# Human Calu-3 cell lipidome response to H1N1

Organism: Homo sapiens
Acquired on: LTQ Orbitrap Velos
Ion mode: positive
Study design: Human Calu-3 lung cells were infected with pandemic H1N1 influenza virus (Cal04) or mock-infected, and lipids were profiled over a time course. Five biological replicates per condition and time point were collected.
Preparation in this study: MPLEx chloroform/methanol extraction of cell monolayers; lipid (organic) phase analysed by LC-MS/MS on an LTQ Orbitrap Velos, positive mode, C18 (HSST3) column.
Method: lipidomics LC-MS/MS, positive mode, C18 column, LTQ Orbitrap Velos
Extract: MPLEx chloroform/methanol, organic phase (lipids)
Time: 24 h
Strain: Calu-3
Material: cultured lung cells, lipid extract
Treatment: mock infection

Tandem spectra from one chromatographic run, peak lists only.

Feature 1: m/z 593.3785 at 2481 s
104.1055:999
105.1089:90
109.0997:24
124.9980:37
133.0836:39
184.0705:221
195.0330:79
314.8983:26
398.9870:36
399.9949:24

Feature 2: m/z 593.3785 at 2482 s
397.0980:174
533.3331:267
537.3390:210
574.5560:222
575.4682:999
576.5943:539
577.2693:293
578.0801:178
584.4135:288
585.3433:516

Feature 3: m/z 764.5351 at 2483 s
184.0387:594
409.3152:123
435.2180:93
463.1398:111
579.6216:224
623.5206:999
705.5408:134
746.0228:117
746.6609:470
747.5781:102

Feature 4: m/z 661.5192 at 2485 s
184.0113:999
185.0563:39
291.1857:22
563.7263:24
601.2575:37
603.4163:25
643.5851:200
644.5794:47
652.5893:48

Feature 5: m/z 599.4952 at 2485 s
93.0686:284
95.0843:605
107.0839:217
109.0997:372
121.0994:397
123.1153:173
133.0992:180
135.1148:273
163.1457:187
599.4927:999

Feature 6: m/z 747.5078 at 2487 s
184.0086:999
185.1136:89
339.3687:64
364.2642:158
365.3263:255
383.3486:81
384.2724:151
606.6727:198
728.5908:91
729.5797:382

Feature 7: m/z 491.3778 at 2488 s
371.2821:115
377.3761:96
429.2427:149
430.9132:371
435.3278:121
445.9191:168
456.3510:125
472.8839:142
473.4986:999
474.3290:315

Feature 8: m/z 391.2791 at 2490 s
113.0749:334
148.9415:916
166.9477:192
250.9747:28
260.9924:277
279.0895:999
279.8502:24
373.2827:61

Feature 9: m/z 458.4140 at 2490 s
156.1361:70
174.1464:356
325.3058:999
440.4039:46
458.4140:954

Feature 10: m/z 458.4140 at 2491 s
174.1082:109
325.2955:999
326.2012:25
440.5084:50
441.2935:32

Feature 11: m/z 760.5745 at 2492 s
184.0022:999
496.3326:152
504.3701:47
505.2287:50
520.4711:44
522.4425:330
547.4255:44
619.6654:140
742.5663:841
743.5731:84

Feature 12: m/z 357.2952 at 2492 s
115.0375:572
267.9640:342
268.9921:164
285.0054:192
286.0061:139
287.0028:896
288.0022:65
316.8537:999
317.8561:47
326.8494:208

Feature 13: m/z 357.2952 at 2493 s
113.0739:152
114.9659:402
132.9660:206
227.1259:202
245.0858:999
269.0235:65
296.9794:54
339.2136:305
340.2166:72
348.7552:45

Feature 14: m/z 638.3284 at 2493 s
337.0200:251
338.0224:261
339.0245:200
393.0813:188
394.0834:240
395.0856:268
471.1150:193
526.1743:300
527.1772:819
583.2386:999

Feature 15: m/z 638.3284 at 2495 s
283.2451:62
515.6004:129
517.4803:81
537.4689:69
582.3649:114
583.3553:999
617.1404:67
621.1841:209
622.3582:289
630.5271:108

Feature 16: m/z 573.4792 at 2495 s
93.0687:224
95.0843:580
97.0999:147
107.0841:200
109.0997:361
121.0996:391
123.1152:222
135.1150:369
149.1303:139
573.4788:999

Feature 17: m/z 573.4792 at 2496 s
311.3653:627
313.3236:999
337.2617:180
339.2270:222
468.5003:423
513.2863:208
515.3439:209
517.3875:265
555.3634:316
556.3353:212

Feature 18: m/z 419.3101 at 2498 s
85.1134:52
127.0611:294
148.9363:164
261.1173:24
275.0339:999
293.1371:139
401.2515:45

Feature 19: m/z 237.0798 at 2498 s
116.9665:784
134.9768:102
152.9870:29
195.0333:999
237.0802:61

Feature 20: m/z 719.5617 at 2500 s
183.9838:716
381.2691:22
463.3826:82
484.0980:26
646.6504:41
661.5437:33
701.5828:999
702.5033:49
719.5575:105

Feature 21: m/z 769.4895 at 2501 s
95.0843:70
120.9645:640
121.0995:82
135.1148:76
184.0706:186
195.0000:118
311.2538:999
339.2844:939
431.2105:135
459.2416:114

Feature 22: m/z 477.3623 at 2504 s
391.8968:105
401.9700:86
405.2213:190
416.8626:99
419.3548:170
431.2614:240
433.2707:199
442.2647:89
459.2521:999
460.3329:362

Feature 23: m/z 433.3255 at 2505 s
98.9829:999
149.0209:117
208.9500:263
210.9468:282
212.9446:31
320.9156:53
322.9122:50

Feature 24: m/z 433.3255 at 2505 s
127.0670:79
141.0657:71
208.8668:61
210.8600:107
275.1138:84
293.2332:83
307.2527:48
318.9948:97
320.8948:999
322.8789:696

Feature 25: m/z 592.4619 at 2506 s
104.1057:999
124.9982:43
184.0706:218
592.4609:373

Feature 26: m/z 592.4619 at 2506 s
181.0414:138
184.1151:342
451.5290:143
505.4399:366
534.2576:160
551.1073:139
573.7197:209
574.5289:999
575.4224:742
583.9285:421

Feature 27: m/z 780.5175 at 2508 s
146.9796:65
184.0704:999
185.0740:54
186.0742:54
562.2443:21
597.4755:392
721.4662:265
724.3482:23

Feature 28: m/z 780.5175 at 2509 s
184.1675:38
562.3150:49
597.4862:26
604.6404:27
706.5841:28
720.9362:121
721.5801:999
722.1906:29
762.4130:77
763.7401:40

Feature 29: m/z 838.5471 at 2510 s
588.3062:275
620.3652:945
631.7408:344
653.6987:724
655.5483:746
758.5179:999
779.4296:352
782.5334:413
783.6062:299
820.6382:679

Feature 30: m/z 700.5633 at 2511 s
184.0515:457
502.6009:62
520.5908:223
538.6390:137
615.4949:119
640.3178:84
641.5781:153
682.6224:999
683.5551:114
700.5646:236

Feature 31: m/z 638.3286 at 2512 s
184.0704:45
337.0185:57
393.0806:102
394.0857:84
469.1113:29
470.1148:33
525.1701:90
526.1751:359
581.2328:118
582.2374:999

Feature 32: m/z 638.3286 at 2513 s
526.2853:22
581.3167:138
582.3505:999
620.3130:50
621.5125:40

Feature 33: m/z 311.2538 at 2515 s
95.0843:110
97.0999:96
109.0997:69
121.0995:137
123.1152:61
135.1149:135
149.1302:68
219.2074:54
237.2179:55
311.2539:999

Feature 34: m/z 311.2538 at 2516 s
121.0284:195
123.1172:173
135.0674:228
137.0472:139
149.0383:182
163.1899:181
219.1664:610
237.1360:999
275.3068:192
293.2585:647

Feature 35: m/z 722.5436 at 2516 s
184.0706:112
185.0739:10
722.5429:999

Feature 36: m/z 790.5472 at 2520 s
184.0562:131
435.1655:727
463.2903:999
481.3798:114
591.7135:92
605.7297:450
649.5113:123
731.4769:151
772.5698:222
773.6582:208

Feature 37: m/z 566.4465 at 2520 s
104.1057:999
124.9982:39
184.0707:183
566.4467:454

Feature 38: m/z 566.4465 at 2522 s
336.3104:108
371.0749:118
506.2308:128
507.4496:157
508.3539:118
510.1841:386
548.4400:524
549.4301:388
558.1104:148
566.4480:999

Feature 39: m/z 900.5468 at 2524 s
640.6813:477
798.7471:500
799.6539:637
815.4473:398
837.6022:390
840.5175:999
842.5594:910
856.1396:478
882.4598:989
883.7238:853

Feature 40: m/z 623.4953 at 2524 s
95.0844:307
119.0838:187
121.0995:196
184.0705:999
185.0743:185
339.2843:189
434.1498:185
435.1530:246
511.1825:190
623.4955:412

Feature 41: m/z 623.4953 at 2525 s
184.1698:103
335.2822:104
337.2688:980
339.3304:999
361.3784:122
434.2571:92
511.4543:132
549.6279:78
567.1971:741
605.5598:164

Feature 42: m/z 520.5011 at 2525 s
171.1354:135
252.2652:125
256.2602:29
264.2648:999
282.2751:188

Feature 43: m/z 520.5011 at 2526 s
171.2098:55
252.2524:29
256.3120:45
264.2387:999
265.2558:33
282.2861:94
460.4440:25
490.5231:161
502.5398:839
503.4671:612

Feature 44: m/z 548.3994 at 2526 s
155.0083:65
376.3887:999
394.3988:501
474.3638:160
530.3893:241
548.3987:247

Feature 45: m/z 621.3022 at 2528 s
215.1398:101
223.0484:124
271.2016:205
279.1106:186
335.1722:113
433.1478:268
453.1159:132
509.1776:324
565.2399:47
621.3010:999

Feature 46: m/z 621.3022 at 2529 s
215.1556:28
241.2400:50
271.1585:121
279.0545:52
335.2279:112
433.1625:274
453.2034:59
509.1919:350
565.2396:798
621.3103:999

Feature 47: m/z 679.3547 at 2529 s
136.1573:51
139.9598:52
163.8879:63
184.0705:999
185.0734:172
186.0758:165
568.5512:62
612.3622:58
651.1428:56
655.1341:56

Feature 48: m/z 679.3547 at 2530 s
184.0549:161
185.1267:177
309.3300:124
420.2824:119
575.3646:145
583.6846:101
589.6449:110
618.4780:107
661.4530:489
662.5822:999

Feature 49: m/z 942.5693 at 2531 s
637.2882:251
644.6056:330
678.1886:347
824.8126:504
857.6371:358
862.0444:269
882.6796:547
924.0751:482
924.8286:886
925.7711:999

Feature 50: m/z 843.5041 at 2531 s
120.9644:612
184.0704:96
194.9998:120
339.2843:999
361.2660:101
385.2680:706
407.2496:906
459.2415:524
505.2246:855
507.2405:62

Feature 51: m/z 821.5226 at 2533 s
339.3544:999
385.3431:430
460.3136:172
482.2238:161
483.3550:180
649.5944:324
734.6025:273
762.5009:311
776.4069:160
803.5641:506

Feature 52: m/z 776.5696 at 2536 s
183.9804:999
512.3820:22
758.6050:111

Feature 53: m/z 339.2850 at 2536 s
95.0844:151
97.1000:109
107.0842:48
109.0998:103
111.1155:55
121.0996:121
135.1150:115
149.1304:71
265.2491:56
339.2849:999

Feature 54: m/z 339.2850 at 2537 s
97.1138:82
121.0899:90
135.0623:180
149.1280:87
151.1435:104
163.0811:79
247.1666:418
265.2140:999
321.2716:272
322.3294:175

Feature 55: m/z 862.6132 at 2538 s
477.3000:69
478.3857:53
520.6139:298
524.2610:55
644.4753:69
677.6616:64
775.6610:156
780.6442:60
802.5626:60
844.6854:999

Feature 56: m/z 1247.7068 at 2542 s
882.6393:104
883.7272:18
1044.7622:70
1045.8295:10
1247.7235:999

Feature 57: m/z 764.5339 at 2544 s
184.0076:203
185.0697:43
339.2922:53
579.5646:97
623.5555:999
705.2588:69
706.4023:51
746.6578:346
747.6460:91
764.5255:172

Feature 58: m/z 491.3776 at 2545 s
252.2321:143
387.3371:229
402.1779:103
431.3811:132
433.4640:255
447.3387:172
449.2540:190
455.1044:166
473.4008:999
474.3186:418

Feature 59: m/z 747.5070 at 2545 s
184.0109:999
311.3135:82
365.3148:91
384.2535:80
606.5300:78
687.5326:127
704.7263:116
728.5157:94
729.5005:298
730.6198:103

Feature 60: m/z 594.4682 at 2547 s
184.1581:240
505.4695:154
516.4591:217
517.5745:172
533.1823:269
534.3616:413
536.4615:243
575.6437:367
576.4591:999
577.2772:913

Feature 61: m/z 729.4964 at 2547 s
155.0080:237
184.0705:762
206.1625:180
334.1718:278
412.1433:321
469.2125:300
511.2593:999
512.2654:394
687.3788:250
714.3979:304

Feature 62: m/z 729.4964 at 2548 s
337.2844:199
339.3786:292
511.3194:999
630.2185:179
655.5062:216
669.5054:439
687.5133:585
711.6267:507
712.6248:189
714.4496:246

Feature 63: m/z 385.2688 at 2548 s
91.0530:535
93.0686:521
95.0843:348
105.0684:423
107.0840:296
117.0682:295
119.0839:444
131.0836:408
133.0993:282
385.2680:999

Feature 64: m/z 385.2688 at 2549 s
133.0616:475
145.0956:460
171.0217:504
183.0666:367
201.1222:361
223.0995:354
241.1518:401
293.2535:614
311.1498:448
367.2153:999

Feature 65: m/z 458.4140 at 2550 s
98.0952:34
116.1054:26
156.1360:149
174.1463:999
325.3057:544
440.4035:49
458.4138:907

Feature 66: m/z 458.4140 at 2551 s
156.0705:44
174.0961:465
325.2728:999
326.3384:45
440.4084:98

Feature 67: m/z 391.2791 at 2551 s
113.0513:307
148.9491:894
166.9661:212
251.0792:25
260.9737:315
279.0966:999
335.3487:21
373.2855:97

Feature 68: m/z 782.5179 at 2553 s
184.0689:51
346.1279:30
564.4168:33
599.6171:44
641.5278:999
659.6381:44
722.6202:31
723.5593:567
739.5157:197
764.5765:99

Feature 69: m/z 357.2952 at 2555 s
110.8460:39
114.8692:39
115.0374:999
156.8091:47
227.9201:93
267.9641:330
286.2968:106
287.0029:124
316.8535:851
326.8479:208

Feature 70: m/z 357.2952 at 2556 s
115.0753:348
133.0569:93
227.1347:123
239.2817:37
245.1026:999
269.1051:83
283.2875:40
297.2609:46
339.2786:153
340.1978:45

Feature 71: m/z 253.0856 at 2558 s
95.0841:127
108.9250:710
116.9664:492
126.9351:150
132.9611:200
150.9536:185
168.9815:999
192.9992:132
195.0330:434
229.9196:322

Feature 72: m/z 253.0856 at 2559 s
169.0899:66
174.9960:59
177.0859:70
192.9128:310
195.0093:999
197.0985:62
207.1760:116
210.9415:746
217.0689:152
235.2152:748

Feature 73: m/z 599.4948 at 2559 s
93.0687:304
95.0843:477
97.1000:170
107.0841:265
109.0997:370
121.0994:481
123.1152:202
135.1149:337
149.1300:205
599.4943:999

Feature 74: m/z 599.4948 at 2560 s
263.3037:381
311.2323:999
313.3276:466
317.3245:407
319.3051:650
337.3070:401
339.3364:674
525.6458:399
581.5029:990
582.5344:472

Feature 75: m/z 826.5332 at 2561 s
184.0572:184
606.4160:213
641.6872:97
656.3212:82
671.7502:111
739.5728:211
767.5149:999
790.5173:75
808.5665:605
809.3776:254

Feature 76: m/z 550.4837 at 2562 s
95.0843:904
97.0999:306
109.0997:591
121.0994:325
135.1149:297
376.3883:347
377.3911:294
378.3951:999
396.4052:446
550.4836:869

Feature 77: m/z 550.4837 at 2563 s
211.2489:20
265.1503:50
266.2425:48
394.3395:48
395.4464:34
396.3691:180
507.4266:60
532.4042:999
533.3305:84

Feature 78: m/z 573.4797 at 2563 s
93.0686:473
95.0842:951
97.0999:287
107.0840:417
109.0996:622
121.0994:642
123.1150:339
135.1148:613
313.2684:486
573.4781:999

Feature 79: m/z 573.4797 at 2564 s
243.1774:109
285.2628:175
311.2310:138
313.2740:999
319.2499:110
339.2850:99
513.4053:117
530.3999:95
555.5708:128
556.4434:107

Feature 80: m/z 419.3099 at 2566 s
85.0872:69
127.0463:289
148.9581:299
275.0778:999
293.2087:167
401.2702:55

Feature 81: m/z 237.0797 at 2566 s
116.9664:778
134.9767:101
152.9870:28
195.0331:999
237.0798:70

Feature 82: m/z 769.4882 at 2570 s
95.0843:126
120.9644:921
184.0704:564
194.9999:224
311.2536:999
313.2688:662
337.2686:517
339.2842:845
431.2107:223
459.2412:167

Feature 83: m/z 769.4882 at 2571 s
311.2032:38
333.3245:34
431.2011:823
433.3019:524
457.2597:612
458.0004:42
459.2444:999
709.8246:31
710.5879:84
751.5288:293

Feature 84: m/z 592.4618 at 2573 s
104.1057:999
124.9981:35
184.0706:170
592.4609:402

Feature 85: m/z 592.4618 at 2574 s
184.0388:232
434.3385:95
515.4153:225
531.4116:638
532.3887:101
533.4924:301
534.3557:198
557.4011:156
574.4338:999
575.4323:377

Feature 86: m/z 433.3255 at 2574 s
98.9829:999
149.0211:405
208.9502:142
210.9469:168

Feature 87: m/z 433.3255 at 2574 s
126.9997:371
141.0359:403
210.9562:92
275.0476:613
289.0706:727
293.1557:201
307.1336:210
318.9815:135
320.8760:999
322.8723:683

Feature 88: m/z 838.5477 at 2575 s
620.5704:424
653.8136:208
658.7108:206
715.6757:203
735.4326:250
744.6569:209
779.6659:999
783.3051:189
820.5391:828
835.5339:241

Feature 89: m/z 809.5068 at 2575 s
146.9798:91
184.0705:999
185.0740:96
332.9679:34
397.8128:30
434.5240:39
489.0979:33
541.4150:57
626.5105:105
803.2435:31

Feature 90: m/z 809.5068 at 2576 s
412.1853:120
452.9313:128
455.0641:98
459.7882:139
724.5582:613
748.9615:101
749.7102:141
750.5593:999
753.5212:112
791.6746:413

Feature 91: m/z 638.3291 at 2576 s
184.0710:421
311.2906:117
337.0192:585
338.0215:318
393.0807:450
394.0842:392
470.1142:219
525.1716:265
526.1755:977
582.2373:999

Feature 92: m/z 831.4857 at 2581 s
265.0125:34
283.0020:999
549.5419:375
571.5201:297
575.4849:25
589.5069:63
813.5780:37

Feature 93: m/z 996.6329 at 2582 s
463.2833:40
492.5742:54
654.6970:50
816.8510:45
834.6228:120
853.4817:102
854.4739:41
911.6906:93
938.4492:129
978.7913:999

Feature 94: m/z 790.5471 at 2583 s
184.1158:481
435.1804:735
437.2905:413
461.2780:447
463.2679:692
605.5565:880
731.5980:175
772.7029:999
773.7025:274
790.5393:622

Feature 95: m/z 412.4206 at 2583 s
111.0424:155
128.0688:205
156.1360:92
171.0028:103
189.0130:247
243.1707:109
244.1737:150
297.2740:172
301.1366:999
356.2620:114

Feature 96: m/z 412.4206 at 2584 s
217.1139:295
297.1903:199
300.1282:341
352.2808:350
355.4019:166
356.2921:709
370.2461:624
394.2874:999
395.3311:382
396.1297:185

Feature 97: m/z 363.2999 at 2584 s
95.0843:44
109.0997:92
123.1151:56
135.1149:44
149.0213:77
149.1302:109
157.0988:728
159.1144:485
171.1143:43
363.2997:999

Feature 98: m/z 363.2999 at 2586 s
148.9498:265
157.0794:112
159.1171:132
195.1481:55
209.1501:59
247.0768:999
265.1749:267
281.2494:126
345.1932:241
346.1754:55

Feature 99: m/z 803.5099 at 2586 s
184.0706:999
185.0741:131
311.2324:26
339.2854:102
385.2698:26

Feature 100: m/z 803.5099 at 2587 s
184.0325:450
339.3398:256
618.5379:113
649.5829:206
662.4868:107
729.3715:112
744.6121:109
746.5037:73
760.6631:105
785.6422:999
